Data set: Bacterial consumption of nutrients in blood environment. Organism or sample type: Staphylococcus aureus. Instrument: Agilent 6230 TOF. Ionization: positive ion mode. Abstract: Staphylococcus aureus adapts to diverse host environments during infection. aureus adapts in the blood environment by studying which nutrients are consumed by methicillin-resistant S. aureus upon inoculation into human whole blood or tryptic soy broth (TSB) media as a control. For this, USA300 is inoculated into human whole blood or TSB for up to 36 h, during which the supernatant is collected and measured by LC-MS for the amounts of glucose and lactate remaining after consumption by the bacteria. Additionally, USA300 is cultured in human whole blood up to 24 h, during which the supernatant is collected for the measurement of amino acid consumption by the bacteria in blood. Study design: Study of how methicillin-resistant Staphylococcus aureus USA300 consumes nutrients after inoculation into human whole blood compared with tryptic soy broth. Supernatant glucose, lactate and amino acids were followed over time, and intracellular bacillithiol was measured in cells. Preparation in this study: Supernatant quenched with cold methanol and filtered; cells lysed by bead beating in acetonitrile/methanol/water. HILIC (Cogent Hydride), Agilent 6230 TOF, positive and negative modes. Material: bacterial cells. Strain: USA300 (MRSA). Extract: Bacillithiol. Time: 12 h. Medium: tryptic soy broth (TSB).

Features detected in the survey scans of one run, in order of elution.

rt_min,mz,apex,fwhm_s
22.01,195.115,6.2e3,7
22.07,360.169,6.3e3,159
22.17,322.186,1.3e4,426
22.17,184.093,1.1e4,57
22.19,243.057,8.0e3,96
22.22,148.579,9.4e3,37
22.24,144.120,8.0e3,67
22.27,120.068,6.2e3,12
22.29,245.058,5.9e3,17
22.41,195.117,6.4e3,21
22.44,258.043,8.5e3,54
22.44,305.122,6.9e3,38
22.47,242.092,1.5e4,37
22.47,103.123,1.0e4,19
22.49,84.040,5.7e3,60
22.51,178.134,8.2e3,14
22.54,195.119,6.2e3,13
22.54,377.173,5.7e3,48
22.61,243.114,7.8e3,177
22.66,150.122,6.2e3,10
22.66,245.059,5.9e3,24
22.72,195.115,6.4e3,10
22.76,360.172,6.0e3,14
22.77,285.089,6.6e3,19
22.84,195.120,6.9e3,10
22.86,103.124,1.1e4,42
22.86,500.694,8.3e3,27
22.94,209.083,6.1e3,29
23.01,184.095,1.1e4,23
23.04,150.125,6.7e3,28
23.07,217.016,5.8e3,31
23.11,305.121,6.9e3,8
23.17,200.000,8.2e3,22
23.19,177.090,9.1e3,15
23.19,245.057,6.7e3,43
23.24,360.167,6.6e3,34
23.29,195.117,6.1e3,33
23.29,238.115,6.0e3,7
23.39,144.119,8.2e3,55
23.41,360.170,6.3e3,55
23.51,195.122,5.9e3,13
23.54,238.112,7.4e3,27
23.57,120.068,6.1e3,16
23.72,245.058,6.4e3,9
23.72,209.078,6.0e3,23
23.74,195.116,6.6e3,14
23.79,200.000,7.7e3,11
23.81,305.122,6.3e3,7
23.86,103.123,1.1e4,12
